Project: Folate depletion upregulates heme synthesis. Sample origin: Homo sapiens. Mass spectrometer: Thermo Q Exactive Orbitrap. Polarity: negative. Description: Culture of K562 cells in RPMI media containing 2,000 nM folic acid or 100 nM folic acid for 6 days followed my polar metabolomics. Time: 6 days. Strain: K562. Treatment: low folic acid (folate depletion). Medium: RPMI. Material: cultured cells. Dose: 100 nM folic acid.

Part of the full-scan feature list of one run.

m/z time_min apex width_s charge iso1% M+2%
99.009 8.52 6.8e5 30 - - -
232.046 8.52 6.3e5 10 1 12 -
298.057 8.52 5.9e5 28 - - -
88.004 8.52 5.0e5 17 - - -
285.025 8.52 4.7e5 8 - - -
187.025 8.52 4.5e5 19 - - -
217.083 8.52 3.9e5 6 - - -
126.019 8.52 3.4e5 13 - - -
130.015 8.52 3.4e5 24 - - -
263.040 8.52 3.4e5 11 - - -
260.041 8.52 3.4e5 20 - - -
185.009 8.52 2.8e5 13 - - -
127.003 8.52 2.4e5 17 - - -
279.181 8.52 2.4e5 6 - - -
383.027 8.52 1.9e5 9 - - -
256.046 8.52 1.7e5 10 - - -
257.077 8.52 1.7e5 15 - - -
174.041 8.52 1.6e5 9 - - -
277.057 8.52 1.6e5 6 - - -
246.057 8.52 1.6e5 11 - - -
88.040 8.52 1.6e5 11 - - -
168.836 8.52 1.6e5 11 - - -
126.904 8.52 1.5e5 9 - - -
303.035 8.52 1.2e5 13 - - -
360.057 8.52 1.2e5 9 - - -
289.056 8.52 1.2e5 13 - - -
257.066 8.52 1.2e5 6 - - -
244.930 8.52 1.1e5 6 - - -
426.125 8.52 1.0e5 9 - - -
543.102 8.52 9.2e4 6 - - -
362.073 8.52 9.0e4 13 - - -
234.061 8.52 9.0e4 13 - - -
272.041 8.52 9.0e4 6 - - -
258.025 8.52 9.0e4 11 - - -
382.030 8.52 8.8e4 5 - - -
446.990 8.52 7.9e4 4 - - -
290.088 8.54 6.5e5 9 - - -
275.053 8.54 4.9e5 11 - - -
238.007 8.54 4.2e5 9 - - -
326.065 8.54 2.8e5 7 - - -
147.030 8.55 6.1e5 15 - - -
201.040 8.55 4.8e5 11 - - -
203.039 8.55 3.3e5 13 - - -
170.833 8.55 3.2e5 9 - - -
161.026 8.55 3.1e5 11 - - -
300.035 8.55 3.0e5 12 - - -
116.035 8.55 2.6e5 13 - - -
241.035 8.55 2.6e5 16 - - -
160.025 8.55 2.4e5 15 - - -
96.922 8.55 1.8e5 9 - - -
154.015 8.55 1.8e5 17 - - -
160.842 8.55 1.7e5 11 - - -
342.047 8.55 1.7e5 9 - - -
316.981 8.55 1.7e5 6 - - -
141.019 8.55 1.6e5 17 - - -
542.099 8.55 1.5e5 18 - - -
259.046 8.55 1.3e5 12 - - -
423.076 8.55 1.3e5 30 - - -
225.040 8.55 1.2e5 6 - - -
375.114 8.55 1.2e5 20 - - -
422.080 8.55 1.1e5 6 - - -
431.104 8.55 1.1e5 6 - - -
239.019 8.55 1.1e5 9 - - -
331.031 8.55 1.1e5 6 - - -
337.058 8.55 1.1e5 10 - - -
279.086 8.55 1.0e5 6 - - -
268.045 8.55 9.9e4 7 - - -
331.067 8.55 9.8e4 9 - - -
76.012 8.55 9.1e4 11 - - -
239.077 8.55 8.4e4 6 - - -
231.062 8.55 8.4e4 6 - - -
351.093 8.55 8.2e4 9 - - -
238.065 8.55 7.7e4 20 - - -
337.047 8.57 2.6e5 12 - - -
379.069 8.59 5.1e5 6 1 5 -
243.051 8.59 3.9e5 10 - - -
467.046 8.59 3.8e5 11 1 12 -
315.093 8.59 2.7e5 19 - - -
223.046 8.59 2.7e5 26 - - -
253.035 8.59 2.3e5 5 - - -
228.051 8.59 2.3e5 11 - - -
391.033 8.59 2.2e5 10 - - -
299.041 8.59 2.1e5 14 - - -
346.058 8.59 1.8e5 6 - - -
369.013 8.59 1.8e5 13 - - -
378.072 8.59 1.7e5 5 - - -
221.030 8.59 1.5e5 9 - - -
198.041 8.59 1.3e5 17 - - -
467.102 8.59 1.3e5 6 - - -
374.036 8.59 1.2e5 12 - - -
314.051 8.59 1.1e5 6 - - -
257.030 8.59 9.0e4 9 - - -
250.045 8.59 9.0e4 13 - - -
426.067 8.59 7.9e4 11 - - -
237.003 8.59 7.9e4 6 - - -
466.105 8.59 7.5e4 6 - - -
279.023 8.59 7.5e4 26 - - -
299.052 8.61 7.7e4 15 - - -
211.025 8.62 5.7e5 26 - - -
197.808 8.62 2.9e5 11 - - -
